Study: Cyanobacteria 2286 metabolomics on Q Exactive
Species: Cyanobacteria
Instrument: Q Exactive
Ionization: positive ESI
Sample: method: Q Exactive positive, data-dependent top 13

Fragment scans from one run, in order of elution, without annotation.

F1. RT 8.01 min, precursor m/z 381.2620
peaks <- data.frame(productMz = c(56.988, 98.113, 171.064, 251.303, 381.262),
  rel_int = c(4, 5, 17, 4, 100))

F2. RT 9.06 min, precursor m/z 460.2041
peaks <- data.frame(productMz = c(108.900, 278.010, 337.117, 355.128, 373.136, 391.147, 396.153, 414.165, 431.934),
  rel_int = c(6, 6, 17, 14, 55, 100, 7, 16, 7))

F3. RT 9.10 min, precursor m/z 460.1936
peaks <- data.frame(productMz = c(56.966, 82.004, 160.029, 170.964, 178.050, 278.017, 296.201, 300.195, 337.116, 355.129, 373.137, 377.167, 378.172, 391.147, 395.180, 396.148, 396.186, 409.161, 414.161, 419.199),
  rel_int = c(10, 4, 4, 4, 5, 6, 7, 10, 14, 12, 69, 5, 16, 100, 7, 12, 18, 11, 26, 7))

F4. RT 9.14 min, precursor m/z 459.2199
peaks <- data.frame(productMz = c(56.965, 170.965, 188.975, 220.031, 281.180, 295.196, 299.190, 313.207, 317.202, 359.156, 377.167, 388.927, 395.178, 413.190, 418.198, 442.508),
  rel_int = c(46, 16, 11, 8, 18, 36, 39, 17, 16, 8, 96, 10, 100, 12, 25, 8))

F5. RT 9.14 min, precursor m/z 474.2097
peaks <- data.frame(productMz = c(53.018, 148.040, 289.012, 291.022, 322.102, 351.132, 369.144, 387.152, 405.163, 405.215, 410.170, 423.175, 428.178),
  rel_int = c(3, 3, 4, 7, 4, 13, 7, 48, 100, 6, 11, 15, 30))

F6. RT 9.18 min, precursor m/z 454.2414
peaks <- data.frame(productMz = c(56.965, 74.976, 156.950, 283.196, 301.207, 331.160, 349.171, 367.183, 372.191, 385.194, 385.240, 390.200, 403.207, 408.210),
  rel_int = c(100, 3, 2, 3, 6, 10, 12, 59, 2, 38, 2, 12, 5, 14))

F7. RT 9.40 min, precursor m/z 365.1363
peaks <- data.frame(productMz = c(57.297, 60.398, 69.107, 77.932, 80.765, 80.768, 80.773, 94.310, 95.364, 152.682, 365.137),
  rel_int = c(6, 6, 5, 6, 12, 8, 20, 6, 7, 6, 100))

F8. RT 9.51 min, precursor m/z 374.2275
peaks <- data.frame(productMz = c(66.090, 80.915, 80.919, 120.004, 162.015, 219.059, 331.928, 374.229),
  rel_int = c(4, 6, 10, 65, 7, 4, 4, 100))

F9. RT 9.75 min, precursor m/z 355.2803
peaks <- data.frame(productMz = c(87.066, 110.022, 239.968, 303.128, 355.285),
  rel_int = c(5, 5, 7, 6, 100))

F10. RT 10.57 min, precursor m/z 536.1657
peaks <- data.frame(productMz = c(73.047, 91.058, 93.955, 114.074, 149.046, 167.056, 225.045, 239.096, 281.051, 283.032, 299.062, 344.980, 359.031, 415.039, 415.998),
  rel_int = c(11, 39, 6, 8, 9, 50, 6, 12, 14, 9, 100, 14, 8, 15, 6))
